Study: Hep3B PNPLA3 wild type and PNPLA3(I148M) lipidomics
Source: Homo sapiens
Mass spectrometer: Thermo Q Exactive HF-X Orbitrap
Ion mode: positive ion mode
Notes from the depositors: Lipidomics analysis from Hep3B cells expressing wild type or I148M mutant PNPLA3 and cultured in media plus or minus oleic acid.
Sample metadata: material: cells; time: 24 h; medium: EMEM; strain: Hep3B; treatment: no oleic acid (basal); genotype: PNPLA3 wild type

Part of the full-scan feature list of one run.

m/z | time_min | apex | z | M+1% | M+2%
1005.857 | 21.85 | 1.1e6 | 1 | 57 | -
420.319 | 21.85 | 1.1e6 | - | - | -
681.483 | 21.85 | 8.8e5 | - | - | -
496.421 | 21.86 | 9.8e5 | - | - | -
1937.784 | 21.86 | 6.5e5 | - | - | -
698.645 | 21.86 | 6.1e5 | - | - | -
1896.745 | 21.88 | 5.3e6 | 1 | 125 | 85
1272.154 | 21.88 | 4.3e6 | 1 | 94 | 41
210.306 | 21.88 | 4.1e6 | - | - | -
210.417 | 21.88 | 3.1e6 | - | - | -
993.936 | 21.88 | 3.1e6 | 1 | 72 | 27
210.194 | 21.88 | 2.9e6 | 3 | 51 | -
737.696 | 21.88 | 2.0e6 | 1 | 41 | -
210.312 | 21.88 | 1.9e6 | - | - | -
210.424 | 21.88 | 1.5e6 | - | - | -
386.378 | 21.88 | 1.3e6 | - | - | -
1290.211 | 21.88 | 1.3e6 | 1 | 115 | 49
369.308 | 21.88 | 1.1e6 | - | - | -
271.242 | 21.88 | 1.0e6 | - | - | -
314.292 | 21.88 | 9.6e5 | - | - | -
367.336 | 21.88 | 7.3e5 | - | - | -
392.288 | 21.88 | 7.0e5 | - | - | -
625.592 | 21.88 | 6.7e5 | - | - | -
591.570 | 21.88 | 6.2e5 | - | - | -
1033.968 | 21.88 | 5.9e5 | - | - | -
1931.819 | 21.89 | 5.1e6 | 1 | 155 | -
729.659 | 21.89 | 2.6e6 | 1 | 49 | -
301.289 | 21.89 | 2.2e6 | 1 | 25 | -
864.838 | 21.89 | 2.0e6 | 1 | 69 | -
369.387 | 21.89 | 1.7e6 | - | - | -
210.201 | 21.89 | 1.3e6 | 3 | 48 | -
665.626 | 21.89 | 6.3e5 | - | - | -
1289.134 | 21.89 | 5.7e5 | - | - | -
419.315 | 21.91 | 3.4e6 | - | - | -
751.636 | 21.91 | 2.3e6 | 1 | 55 | -
1997.858 | 21.91 | 9.4e5 | - | - | -
899.803 | 21.91 | 8.7e5 | - | - | -
1008.896 | 21.92 | 2.2e6 | - | - | -
1906.804 | 21.92 | 1.6e6 | - | - | -
256.263 | 21.92 | 1.0e6 | - | - | -
1010.910 | 21.94 | 3.5e6 | 1 | 86 | -
1007.840 | 21.94 | 2.1e6 | 1 | 63 | -
1281.218 | 21.94 | 2.1e6 | 1 | 89 | 41
838.821 | 21.94 | 1.2e6 | - | - | -
603.534 | 21.94 | 1.1e6 | 1 | 48 | -
285.242 | 21.94 | 8.3e5 | - | - | -
1013.927 | 21.95 | 7.3e6 | 1 | 59 | 18
1042.934 | 21.95 | 2.2e6 | 1 | 82 | -
1000.913 | 21.95 | 1.0e6 | - | - | -
371.315 | 21.95 | 6.5e5 | - | - | -
969.887 | 21.95 | 5.6e5 | - | - | -
1016.920 | 21.97 | 7.3e6 | 1 | 72 | 21
703.626 | 21.97 | 6.4e6 | - | - | -
981.823 | 21.97 | 5.6e6 | 1 | 80 | 21
577.519 | 21.97 | 5.3e6 | 1 | 49 | -
1903.758 | 21.97 | 4.9e6 | 1 | 135 | 109
1929.774 | 21.97 | 2.3e6 | 1 | 121 | -
1002.941 | 21.97 | 2.0e6 | 1 | 84 | -
952.247 | 21.97 | 1.8e6 | - | - | -
961.806 | 21.97 | 1.7e6 | - | - | -
969.661 | 21.97 | 1.7e6 | - | - | -
970.677 | 21.97 | 1.2e6 | - | - | -
953.238 | 21.97 | 1.2e6 | - | - | -
240.219 | 21.97 | 1.1e6 | - | - | -
659.599 | 21.97 | 9.5e5 | - | - | -
204.098 | 21.97 | 8.3e5 | - | - | -
240.226 | 21.97 | 8.2e5 | - | - | -
853.804 | 21.97 | 6.9e5 | - | - | -
943.865 | 21.97 | 6.3e5 | - | - | -
400.321 | 21.97 | 6.0e5 | - | - | -
659.513 | 21.97 | 5.9e5 | - | - | -
240.470 | 21.97 | 5.5e5 | - | - | -
684.612 | 21.98 | 2.2e6 | - | - | -
1599.498 | 21.98 | 1.6e6 | 1 | 95 | 53
214.344 | 21.98 | 1.6e6 | - | - | -
556.442 | 21.98 | 9.7e5 | - | - | -
240.477 | 21.98 | 5.8e5 | - | - | -
1295.235 | 22.00 | 5.0e6 | 1 | 88 | 60
665.655 | 22.00 | 4.0e6 | - | - | -
1877.743 | 22.00 | 3.8e6 | 1 | 109 | 79
551.504 | 22.00 | 3.3e6 | 1 | 34 | -
668.617 | 22.00 | 2.1e6 | - | - | -
707.606 | 22.00 | 1.3e6 | 1 | 48 | -
1279.211 | 22.00 | 1.2e6 | - | - | -
656.634 | 22.00 | 1.1e6 | 1 | 65 | -
725.608 | 22.00 | 9.8e5 | - | - | -
352.246 | 22.00 | 8.3e5 | - | - | -
1300.190 | 22.00 | 7.9e5 | 1 | 103 | -
848.770 | 22.00 | 7.5e5 | - | - | -
408.368 | 22.00 | 6.8e5 | - | - | -
566.570 | 22.00 | 6.4e5 | - | - | -
1625.512 | 22.00 | 6.2e5 | - | - | -
397.383 | 22.00 | 6.1e5 | - | - | -
1063.958 | 22.00 | 6.1e5 | - | - | -
369.365 | 22.00 | 5.9e5 | - | - | -
1321.250 | 22.01 | 4.9e6 | 1 | 107 | 47
719.649 | 22.01 | 1.2e6 | - | - | -
1573.480 | 22.01 | 1.2e6 | 1 | 93 | 52
703.655 | 22.01 | 9.6e5 | - | - | -
1959.852 | 22.01 | 8.6e5 | 1 | 141 | -
1335.265 | 22.01 | 7.9e5 | 1 | 99 | -
1326.207 | 22.01 | 6.6e5 | - | - | -
1347.267 | 22.03 | 1.7e6 | 1 | 108 | 44
943.294 | 22.03 | 1.2e6 | - | - | -
633.582 | 22.03 | 1.2e6 | - | - | -
926.577 | 22.03 | 1.1e6 | - | - | -
1411.298 | 22.03 | 1.1e6 | 1 | 120 | -
927.568 | 22.03 | 8.5e5 | - | - | -
944.309 | 22.03 | 7.8e5 | - | - | -
1438.316 | 22.04 | 9.8e5 | - | - | -
1689.541 | 22.04 | 9.7e5 | 1 | 109 | 86
605.550 | 22.04 | 9.6e5 | 1 | 59 | -
777.652 | 22.04 | 7.9e5 | - | - | -
778.656 | 22.04 | 7.0e5 | - | - | -
383.331 | 22.04 | 6.6e5 | - | - | -
1716.561 | 22.04 | 5.8e5 | - | - | -
990.905 | 22.06 | 5.1e6 | 1 | 67 | 22
955.808 | 22.06 | 3.4e6 | 1 | 76 | 36
760.697 | 22.06 | 7.0e5 | - | - | -
798.712 | 22.07 | 7.2e6 | 1 | 66 | 21
1851.725 | 22.07 | 2.2e6 | 1 | 114 | -
935.972 | 22.07 | 1.0e6 | - | - | -
579.535 | 22.08 | 2.1e6 | 1 | 51 | -
1825.710 | 22.08 | 1.6e6 | 1 | 132 | 97
916.929 | 22.08 | 8.3e5 | - | - | -
575.504 | 22.08 | 6.5e5 | - | - | -
690.646 | 22.08 | 5.6e5 | - | - | -
635.597 | 22.10 | 4.7e6 | 1 | 58 | -
964.890 | 22.10 | 3.8e6 | 1 | 54 | 17
607.566 | 22.10 | 2.6e6 | 1 | 52 | -
1799.696 | 22.10 | 1.3e6 | 1 | 111 | -
900.904 | 22.10 | 7.6e5 | 1 | 86 | -
645.628 | 22.10 | 6.1e5 | - | - | -
929.793 | 22.11 | 2.7e6 | 1 | 58 | 31
1038.941 | 22.11 | 1.2e6 | 1 | 100 | -
504.041 | 22.11 | 8.6e5 | - | - | -
639.582 | 22.11 | 7.9e5 | - | - | -
549.488 | 22.13 | 1.2e6 | - | - | -
1548.470 | 22.13 | 7.9e5 | - | - | -
1295.235 | 22.14 | 3.0e6 | 1 | 95 | 46
663.635 | 22.14 | 1.2e6 | 1 | 50 | -
523.472 | 22.14 | 6.7e5 | - | - | -
1300.189 | 22.14 | 6.3e5 | - | - | -
979.866 | 22.16 | 3.2e6 | 1 | 68 | 30
1030.936 | 22.16 | 1.3e6 | 1 | 66 | 33
995.840 | 22.16 | 9.4e5 | 1 | 64 | -
1362.284 | 22.16 | 9.4e5 | - | - | -
1361.281 | 22.17 | 6.9e5 | - | - | -
879.819 | 22.17 | 6.6e5 | - | - | -
850.785 | 22.19 | 1.7e6 | - | - | -
877.804 | 22.19 | 1.1e6 | - | - | -
1004.922 | 22.19 | 1.0e6 | 1 | 50 | -
717.613 | 22.19 | 9.5e5 | - | - | -
675.627 | 22.19 | 9.3e5 | 1 | 46 | -
1090.973 | 22.19 | 7.7e5 | 1 | 73 | -
904.829 | 22.19 | 7.0e5 | - | - | -
969.898 | 22.19 | 6.3e5 | - | - | -
953.851 | 22.20 | 2.4e6 | 1 | 69 | 24
1026.943 | 22.20 | 6.9e5 | - | - | -
1064.958 | 22.25 | 1.6e6 | 1 | 71 | -
918.885 | 22.25 | 1.2e6 | 1 | 81 | -
1349.282 | 22.26 | 3.4e6 | 1 | 101 | 48
1380.249 | 22.26 | 3.0e6 | 1 | 107 | 56
1047.983 | 22.26 | 2.4e6 | 1 | 71 | 27
951.906 | 22.26 | 2.0e6 | - | - | -
1359.275 | 22.26 | 1.7e6 | 1 | 56 | -
257.226 | 22.26 | 1.2e6 | - | - | -
1358.272 | 22.26 | 1.1e6 | - | - | -
243.211 | 22.26 | 1.1e6 | 1 | 27 | -
215.180 | 22.26 | 9.2e5 | - | - | -
259.242 | 22.26 | 8.5e5 | - | - | -
287.273 | 22.26 | 8.4e5 | - | - | -
229.195 | 22.26 | 7.6e5 | - | - | -
233.226 | 22.26 | 7.6e5 | - | - | -
1627.528 | 22.26 | 6.0e5 | 1 | 120 | 55
219.211 | 22.26 | 5.5e5 | - | - | -
723.678 | 22.28 | 1.8e6 | 1 | 44 | -
1005.857 | 22.28 | 1.0e6 | 1 | 63 | -
679.636 | 22.28 | 1.0e6 | - | - | -
752.691 | 22.28 | 8.2e5 | 1 | 59 | -
892.869 | 22.29 | 6.5e6 | 1 | 65 | 21
619.602 | 22.29 | 1.6e6 | 1 | 38 | -
1401.312 | 22.29 | 1.5e6 | 1 | 123 | 99
722.680 | 22.29 | 1.5e6 | - | - | -
282.279 | 22.29 | 1.0e6 | - | - | -
822.756 | 22.29 | 5.6e5 | - | - | -
748.697 | 22.31 | 2.8e6 | 1 | 61 | 17
1693.575 | 22.31 | 5.5e5 | 1 | 102 | 100
1019.896 | 22.32 | 3.7e6 | 1 | 91 | 28
1041.956 | 22.32 | 2.9e6 | 1 | 74 | 27
593.587 | 22.32 | 1.4e6 | 1 | 46 | -
1035.874 | 22.32 | 1.3e6 | 1 | 52 | -
1070.968 | 22.32 | 1.1e6 | 1 | 80 | -
927.834 | 22.32 | 9.8e5 | - | - | -
1667.560 | 22.32 | 8.4e5 | 1 | 86 | 79
1036.926 | 22.32 | 6.7e5 | 1 | 92 | -
1066.968 | 22.32 | 6.4e5 | - | - | -
1044.952 | 22.34 | 4.7e6 | 1 | 62 | 21
715.661 | 22.34 | 1.7e6 | 1 | 45 | 20
732.550 | 22.34 | 7.2e5 | - | - | -
